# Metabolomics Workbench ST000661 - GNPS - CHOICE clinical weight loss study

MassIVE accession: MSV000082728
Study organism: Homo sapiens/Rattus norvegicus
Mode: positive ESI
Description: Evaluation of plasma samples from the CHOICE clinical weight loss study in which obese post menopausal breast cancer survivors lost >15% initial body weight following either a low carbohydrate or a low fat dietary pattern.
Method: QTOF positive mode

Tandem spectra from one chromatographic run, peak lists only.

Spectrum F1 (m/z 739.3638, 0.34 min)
155.070 (17), 173.081 (14), 217.107 (26), 261.134 (5), 309.133 (3), 327.143 (3), 345.153 (7), 389.182 (15), 424.203 (4), 433.207 (31), 434.210 (3), 477.231 (7), 561.256 (6), 605.280 (7), 649.308 (19), 679.226 (4), 693.336 (10), 721.274 (4), 721.841 (5), 722.313 (5), 730.848 (9), 739.363 (100)

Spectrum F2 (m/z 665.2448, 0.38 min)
218.942 (16), 220.947 (17), 222.988 (20), 292.874 (30), 300.946 (23), 302.945 (20), 318.915 (23), 320.925 (27), 371.067 (87), 387.064 (47), 402.955 (19), 469.042 (69), 482.934 (22), 485.042 (21), 507.018 (21), 566.927 (37), 566.963 (21), 567.047 (27), 567.115 (17), 604.997 (43), 647.240 (18), 665.250 (100)

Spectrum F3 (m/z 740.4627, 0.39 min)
112.895 (8), 136.943 (5), 177.111 (8), 210.872 (17), 234.915 (14), 236.916 (9), 292.881 (25), 308.845 (15), 318.928 (32), 332.903 (8), 333.894 (11), 335.893 (16), 360.732 (11), 414.899 (30), 530.832 (51), 540.721 (7), 680.183 (23), 696.321 (31), 718.704 (24), 740.463 (100)

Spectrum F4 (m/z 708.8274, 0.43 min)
136.940 (22), 176.874 (2), 218.942 (17), 234.180 (1), 234.917 (56), 316.920 (47), 331.839 (1), 332.895 (61), 414.898 (33), 430.873 (9), 512.790 (2), 512.831 (1), 512.875 (73), 528.847 (14), 608.916 (1), 610.774 (2), 610.849 (100), 610.938 (1), 626.817 (2), 626.846 (1), 687.266 (1), 708.830 (40)

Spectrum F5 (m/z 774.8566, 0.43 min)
136.940 (13), 218.942 (31), 234.917 (28), 285.030 (5), 300.947 (23), 316.919 (77), 332.894 (22), 383.006 (4), 398.926 (22), 414.899 (26), 480.923 (28), 480.985 (8), 496.901 (58), 512.875 (24), 578.905 (56), 579.049 (8), 594.878 (71), 610.854 (18), 616.816 (6), 676.888 (47), 692.867 (5), 774.857 (100)

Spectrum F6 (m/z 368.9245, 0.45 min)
172.909 (2), 176.877 (1), 223.145 (2), 269.028 (2), 270.947 (100), 297.219 (5), 307.004 (1), 315.229 (2), 316.235 (8), 333.252 (5), 334.242 (8), 368.925 (19)

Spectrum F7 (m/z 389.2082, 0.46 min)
93.075 (1), 94.933 (1), 95.087 (1), 116.969 (3), 136.939 (1), 145.105 (3), 152.986 (1), 159.117 (1), 195.036 (12), 223.155 (2), 291.074 (3), 306.087 (2), 329.091 (2), 329.117 (2), 335.234 (2), 343.261 (2), 344.980 (1), 348.227 (2), 353.253 (8), 371.059 (2), 371.258 (3), 389.207 (100)

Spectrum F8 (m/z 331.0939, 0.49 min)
109.988 (5), 125.987 (10), 137.004 (8), 150.022 (7), 181.029 (8), 181.064 (20), 183.041 (17), 207.044 (37), 215.104 (8), 225.054 (43), 227.031 (6), 229.121 (9), 232.990 (5), 243.069 (6), 251.027 (9), 269.045 (47), 270.947 (67), 271.026 (12), 285.187 (21), 287.056 (66), 313.178 (11), 331.094 (100)

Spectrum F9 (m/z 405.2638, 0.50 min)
69.036 (3), 93.071 (3), 105.071 (27), 106.074 (12), 121.065 (22), 122.067 (8), 129.054 (3), 147.064 (7), 195.034 (3), 211.183 (2), 267.124 (9), 268.126 (7), 268.142 (2), 346.017 (3), 346.155 (3), 351.229 (3), 369.246 (4), 370.179 (4), 387.179 (3), 387.263 (3), 388.183 (100), 405.266 (7)

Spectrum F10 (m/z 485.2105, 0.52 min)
124.999 (10), 185.015 (8), 339.972 (20), 383.968 (81), 406.950 (64), 414.220 (18), 424.962 (90), 425.131 (60), 443.986 (40), 444.003 (19), 466.985 (6), 485.215 (100)

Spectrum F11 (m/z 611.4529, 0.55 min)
195.036 (1), 203.143 (1), 218.131 (1), 219.174 (33), 358.244 (1), 376.259 (58), 417.171 (1), 609.527 (1), 609.542 (1), 611.452 (100)

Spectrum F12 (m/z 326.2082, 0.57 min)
122.095 (1), 173.095 (4), 185.150 (4), 266.146 (15), 291.195 (7), 326.210 (100)

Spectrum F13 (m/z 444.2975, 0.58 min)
69.048 (21), 250.186 (13), 253.980 (11), 300.181 (9), 346.013 (23), 346.030 (8), 373.130 (16), 376.261 (100), 376.274 (37), 383.977 (21), 383.984 (11), 400.177 (48), 426.239 (22), 444.300 (91)

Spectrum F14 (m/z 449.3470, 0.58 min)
74.100 (17), 74.107 (3), 116.968 (4), 195.041 (13), 376.258 (50), 386.266 (7), 395.309 (7), 431.168 (15), 431.257 (12), 431.314 (4), 449.348 (100)

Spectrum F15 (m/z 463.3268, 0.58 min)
70.071 (2), 88.076 (7), 195.038 (11), 269.146 (3), 292.203 (10), 302.185 (3), 376.259 (81), 384.976 (6), 421.921 (8), 430.083 (3), 445.000 (8), 463.328 (100)

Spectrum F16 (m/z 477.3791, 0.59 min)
59.064 (1), 101.113 (1), 102.092 (6), 102.129 (30), 195.033 (2), 209.133 (1), 254.198 (1), 266.130 (2), 331.050 (3), 376.259 (37), 377.255 (2), 378.262 (3), 417.212 (3), 419.187 (1), 459.318 (3), 477.379 (100)

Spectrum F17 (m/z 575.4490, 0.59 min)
142.160 (31), 195.043 (3), 199.187 (2), 200.158 (1), 200.202 (36), 200.238 (1), 210.020 (1), 227.120 (1), 346.025 (1), 376.254 (20), 376.267 (14), 376.291 (3), 381.219 (5), 387.224 (7), 492.129 (6), 513.256 (9), 558.210 (3), 575.451 (100)

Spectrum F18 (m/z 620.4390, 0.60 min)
185.126 (6), 244.232 (29), 245.187 (100), 245.230 (21), 397.203 (4), 397.221 (6), 397.324 (8), 398.252 (8), 560.128 (5), 567.304 (7), 585.334 (8), 620.441 (30)

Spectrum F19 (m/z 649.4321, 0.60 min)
59.063 (16), 117.085 (17), 195.038 (15), 235.186 (53), 257.154 (100), 273.211 (97), 274.185 (89), 274.227 (40), 299.136 (18), 337.103 (29), 376.257 (97), 400.244 (35), 455.089 (22), 485.206 (46), 513.211 (35), 529.147 (24), 587.199 (50), 589.125 (88), 589.234 (25), 589.258 (50), 589.359 (38), 632.363 (26)

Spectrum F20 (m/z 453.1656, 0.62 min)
125.071 (1), 126.056 (1), 134.073 (1), 191.117 (3), 208.142 (3), 209.129 (10), 210.110 (3), 218.129 (8), 219.114 (2), 260.150 (1), 274.184 (1), 275.175 (13), 292.203 (15), 293.186 (12), 302.185 (22), 343.227 (1), 358.245 (4), 376.259 (35), 453.167 (100)

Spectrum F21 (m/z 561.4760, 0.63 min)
104.110 (2), 147.113 (2), 169.199 (4), 184.075 (16), 186.104 (2), 186.161 (4), 186.220 (10), 337.107 (2), 354.053 (4), 355.044 (2), 376.258 (28), 384.243 (3), 483.263 (3), 501.111 (3), 501.303 (4), 525.314 (3), 529.351 (6), 543.293 (5), 543.319 (6), 543.334 (30), 544.180 (6), 561.472 (100)

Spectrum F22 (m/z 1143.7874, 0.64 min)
376.260 (56), 393.286 (100), 751.508 (29), 766.155 (2), 768.539 (97), 1126.792 (3), 1143.794 (16)

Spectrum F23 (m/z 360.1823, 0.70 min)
81.083 (1), 101.059 (3), 105.035 (6), 149.059 (22), 163.076 (21), 163.089 (12), 196.943 (6), 212.120 (2), 214.952 (26), 223.089 (9), 243.222 (2), 256.958 (2), 258.964 (5), 325.116 (5), 342.216 (6), 360.183 (100)

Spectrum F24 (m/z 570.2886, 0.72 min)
116.969 (11), 134.978 (2), 152.989 (1), 195.036 (100), 376.259 (2), 570.289 (76)

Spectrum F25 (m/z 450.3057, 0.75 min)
59.065 (1), 77.001 (1), 98.985 (14), 208.955 (8), 210.949 (13), 212.946 (2), 318.921 (4), 320.918 (19), 322.917 (12), 409.173 (35), 432.884 (100), 433.151 (1), 433.222 (2), 433.298 (1), 450.303 (9)

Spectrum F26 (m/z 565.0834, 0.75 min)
116.970 (3), 159.014 (1), 195.036 (24), 268.951 (3), 310.999 (4), 329.008 (14), 353.042 (3), 369.889 (1), 371.055 (100), 565.087 (8)

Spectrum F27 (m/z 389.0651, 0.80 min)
116.969 (32), 134.979 (4), 152.989 (2), 195.036 (100), 329.008 (2), 371.056 (17), 389.066 (5)

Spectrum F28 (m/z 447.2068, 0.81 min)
98.986 (6), 147.116 (2), 165.032 (14), 175.017 (1), 195.036 (3), 208.953 (6), 209.956 (4), 241.059 (4), 253.087 (3), 297.125 (8), 318.927 (5), 319.927 (10), 331.131 (2), 353.188 (18), 387.204 (5), 391.146 (10), 405.949 (2), 428.892 (4), 429.022 (4), 429.895 (32), 430.890 (1), 447.205 (100)

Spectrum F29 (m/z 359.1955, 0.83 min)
135.043 (14), 256.968 (19), 257.971 (48), 276.937 (5), 298.984 (5), 299.017 (10), 341.187 (100), 342.138 (28), 342.180 (11)

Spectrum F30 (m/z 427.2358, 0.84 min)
59.063 (44), 215.052 (5), 232.988 (12), 233.006 (10), 427.237 (100)

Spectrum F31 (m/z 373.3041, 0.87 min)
59.063 (100), 85.032 (29), 85.040 (32), 314.168 (14)

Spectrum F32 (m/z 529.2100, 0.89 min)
195.037 (7), 331.132 (6), 407.904 (3), 409.171 (16), 409.197 (4), 417.075 (1), 473.146 (100), 529.212 (31)

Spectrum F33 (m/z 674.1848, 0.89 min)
441.987 (14), 498.146 (7), 498.175 (5), 511.154 (7), 541.138 (2), 559.139 (29), 570.171 (3), 599.138 (7), 614.165 (100), 614.213 (14), 618.016 (8), 636.016 (11), 674.182 (89)

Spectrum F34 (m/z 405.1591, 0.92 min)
55.055 (1), 55.063 (2), 57.075 (2), 83.052 (4), 116.966 (6), 119.024 (6), 119.083 (1), 175.014 (23), 195.037 (22), 227.051 (5), 293.032 (17), 293.054 (6), 349.097 (100), 405.156 (56)

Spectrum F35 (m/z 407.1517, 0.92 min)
83.053 (1), 116.970 (2), 121.022 (2), 175.012 (5), 176.017 (3), 195.034 (6), 231.085 (12), 295.035 (24), 351.096 (68), 366.142 (2), 407.157 (100)

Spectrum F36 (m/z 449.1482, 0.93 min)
83.051 (4), 116.964 (24), 163.014 (10), 255.003 (8), 330.932 (11), 337.024 (79), 393.088 (100), 393.119 (9), 431.025 (10), 431.892 (42)

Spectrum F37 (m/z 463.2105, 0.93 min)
59.062 (29), 59.072 (15), 195.035 (5), 341.016 (8), 381.106 (6), 384.970 (17), 402.993 (6), 444.914 (3), 446.115 (15), 463.210 (100)

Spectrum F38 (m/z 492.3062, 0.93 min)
60.086 (2), 88.080 (2), 104.108 (7), 125.006 (3), 184.075 (24), 195.037 (1), 272.260 (2), 363.121 (2), 390.964 (5), 474.299 (11), 474.316 (2), 492.312 (100)

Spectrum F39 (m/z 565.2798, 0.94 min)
59.064 (7), 116.968 (5), 134.982 (2), 161.029 (2), 184.853 (1), 195.036 (33), 268.950 (3), 295.000 (1), 310.995 (6), 329.007 (18), 329.037 (1), 353.033 (3), 353.052 (1), 371.056 (100), 509.220 (8), 565.282 (39)

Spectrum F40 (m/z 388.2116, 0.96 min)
89.064 (1), 105.037 (3), 117.988 (2), 126.026 (2), 133.086 (1), 163.079 (18), 175.014 (13), 175.034 (5), 177.112 (1), 259.074 (9), 287.032 (1), 315.135 (34), 343.160 (4), 347.152 (4), 371.202 (55), 388.215 (100)

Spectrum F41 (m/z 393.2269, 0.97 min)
57.079 (2), 71.089 (1), 113.140 (1), 116.969 (2), 148.893 (2), 149.024 (27), 167.033 (5), 195.036 (5), 199.095 (1), 205.061 (2), 216.948 (3), 219.173 (5), 275.171 (6), 292.200 (3), 293.184 (5), 302.183 (7), 374.965 (1), 374.990 (3), 375.084 (2), 375.265 (3), 376.260 (100)

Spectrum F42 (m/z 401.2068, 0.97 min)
59.063 (100), 149.024 (1), 341.029 (2), 341.090 (20)

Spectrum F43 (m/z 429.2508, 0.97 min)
59.064 (17), 116.967 (12), 193.021 (7), 195.035 (19), 235.133 (11), 318.926 (9), 329.002 (16), 371.055 (62), 429.251 (100)

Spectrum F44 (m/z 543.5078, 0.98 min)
59.064 (3), 86.098 (6), 100.075 (4), 104.110 (12), 116.969 (3), 124.995 (3), 125.016 (2), 184.072 (63), 185.076 (25), 195.031 (3), 195.039 (8), 239.097 (3), 272.260 (100), 317.223 (5), 349.171 (12), 473.146 (4), 525.310 (12), 525.328 (10), 525.350 (9), 543.516 (50)

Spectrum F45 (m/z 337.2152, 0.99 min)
59.065 (20), 143.116 (9), 153.062 (6), 171.115 (5), 172.947 (5), 185.090 (5), 194.087 (7), 195.036 (11), 201.045 (7), 214.944 (25), 216.949 (20), 256.217 (5), 277.029 (8), 277.182 (21), 277.193 (4), 277.201 (10), 279.090 (8), 279.114 (10), 295.201 (17), 301.016 (4), 302.222 (6), 337.212 (100)

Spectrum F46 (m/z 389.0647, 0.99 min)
116.968 (35), 134.978 (4), 152.989 (3), 195.036 (100), 329.008 (1), 371.055 (16), 389.066 (5)

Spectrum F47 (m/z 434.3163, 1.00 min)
59.064 (13), 59.070 (6), 116.969 (22), 195.036 (52), 196.042 (4), 197.046 (4), 214.954 (8), 241.085 (13), 269.087 (16), 287.093 (32), 294.190 (5), 311.186 (21), 333.148 (8), 343.149 (11), 348.961 (14), 357.130 (11), 393.184 (43), 416.329 (21), 417.158 (12), 417.229 (9), 417.279 (6), 434.314 (100)

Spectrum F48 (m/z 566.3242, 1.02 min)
104.107 (9), 116.969 (3), 162.949 (3), 184.073 (15), 195.035 (17), 196.039 (9), 268.948 (5), 310.994 (4), 311.997 (4), 329.009 (7), 330.010 (5), 354.050 (2), 371.055 (28), 372.058 (55), 391.159 (5), 403.152 (4), 450.233 (7), 451.165 (2), 506.257 (11), 507.245 (2), 548.317 (5), 566.324 (100)

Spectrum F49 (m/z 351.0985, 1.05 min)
85.043 (1), 127.088 (2), 133.034 (5), 148.889 (4), 149.023 (1), 165.073 (3), 193.066 (36), 195.051 (12), 215.088 (3), 221.099 (4), 231.076 (11), 231.089 (3), 232.979 (21), 233.062 (12), 233.092 (5), 235.077 (2), 249.091 (5), 249.892 (6), 259.070 (6), 277.085 (62), 351.098 (100)

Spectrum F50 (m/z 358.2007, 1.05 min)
59.062 (1), 60.067 (2), 91.058 (6), 98.980 (2), 149.023 (17), 154.938 (4), 205.083 (9), 214.954 (5), 229.054 (8), 239.071 (5), 256.965 (100), 274.975 (6), 298.065 (3), 313.147 (26), 317.014 (4), 341.091 (24), 341.125 (5), 341.185 (4), 358.200 (48)

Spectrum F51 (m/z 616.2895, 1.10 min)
104.108 (8), 184.074 (10), 254.247 (7), 254.259 (2), 285.939 (1), 317.181 (4), 321.145 (2), 421.233 (7), 422.234 (13), 422.269 (1), 441.165 (2), 453.175 (5), 500.246 (6), 500.261 (2), 555.936 (2), 556.167 (2), 556.273 (28), 557.167 (11), 557.209 (2), 593.121 (1), 614.231 (5), 616.296 (100)

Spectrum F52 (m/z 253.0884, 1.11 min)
59.064 (40), 88.940 (3), 92.931 (1), 114.954 (3), 116.969 (74), 134.978 (6), 152.990 (3), 195.035 (100), 253.089 (7)

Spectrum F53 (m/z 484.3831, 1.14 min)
57.072 (2), 89.059 (5), 101.061 (1), 133.084 (8), 177.107 (4), 184.073 (24), 185.070 (5), 185.078 (12), 185.204 (8), 186.075 (10), 290.268 (10), 379.312 (5), 425.100 (9), 449.318 (9), 449.357 (18), 466.331 (3), 467.355 (92), 484.382 (100)

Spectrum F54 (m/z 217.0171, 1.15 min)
98.973 (7), 158.012 (13), 217.019 (100)

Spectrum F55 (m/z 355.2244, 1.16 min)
57.071 (2), 60.082 (1), 85.043 (3), 101.094 (14), 167.080 (5), 175.014 (14), 199.071 (24), 231.076 (9), 253.148 (8), 255.133 (18), 272.945 (4), 299.164 (21), 355.226 (100)

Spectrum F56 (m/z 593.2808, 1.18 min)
116.968 (12), 134.979 (1), 152.988 (1), 195.036 (100), 199.072 (1), 299.162 (3), 399.254 (11), 477.259 (2), 531.255 (2), 533.267 (4), 534.274 (1), 576.254 (2), 591.415 (1), 593.282 (45)

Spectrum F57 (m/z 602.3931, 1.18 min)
184.073 (36), 526.331 (3), 542.623 (2), 544.341 (100), 602.394 (12)

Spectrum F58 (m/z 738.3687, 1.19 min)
184.072 (27), 526.330 (4), 544.341 (100), 738.371 (17)

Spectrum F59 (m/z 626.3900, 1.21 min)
104.108 (4), 184.073 (13), 550.330 (6), 566.308 (2), 568.341 (100), 569.909 (1), 626.394 (7)

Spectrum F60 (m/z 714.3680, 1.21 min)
184.073 (30), 502.320 (2), 502.335 (1), 520.341 (100), 654.120 (1), 714.372 (22)

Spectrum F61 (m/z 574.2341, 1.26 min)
83.051 (2), 104.108 (1), 135.021 (2), 147.022 (1), 150.030 (1), 166.066 (1), 176.011 (12), 184.074 (3), 204.042 (12), 212.237 (1), 222.054 (2), 228.041 (1), 267.115 (1), 274.085 (2), 290.076 (1), 304.099 (2), 322.104 (1), 323.176 (2), 353.190 (2), 368.065 (22), 572.405 (1), 574.235 (100)

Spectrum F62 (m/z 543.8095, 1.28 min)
104.109 (16), 105.111 (1), 125.002 (4), 131.083 (1), 181.026 (4), 184.074 (100), 240.097 (3), 258.114 (6), 328.216 (1), 330.061 (1), 361.281 (4), 484.245 (9), 486.279 (2), 502.337 (2), 502.347 (1), 503.339 (3), 521.331 (3), 525.331 (2), 526.014 (3), 526.330 (77)

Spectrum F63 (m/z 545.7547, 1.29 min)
60.085 (2), 86.099 (6), 87.102 (1), 104.109 (21), 105.112 (5), 125.001 (10), 166.063 (3), 184.074 (100), 185.077 (23), 258.111 (2), 527.334 (41), 543.620 (5)
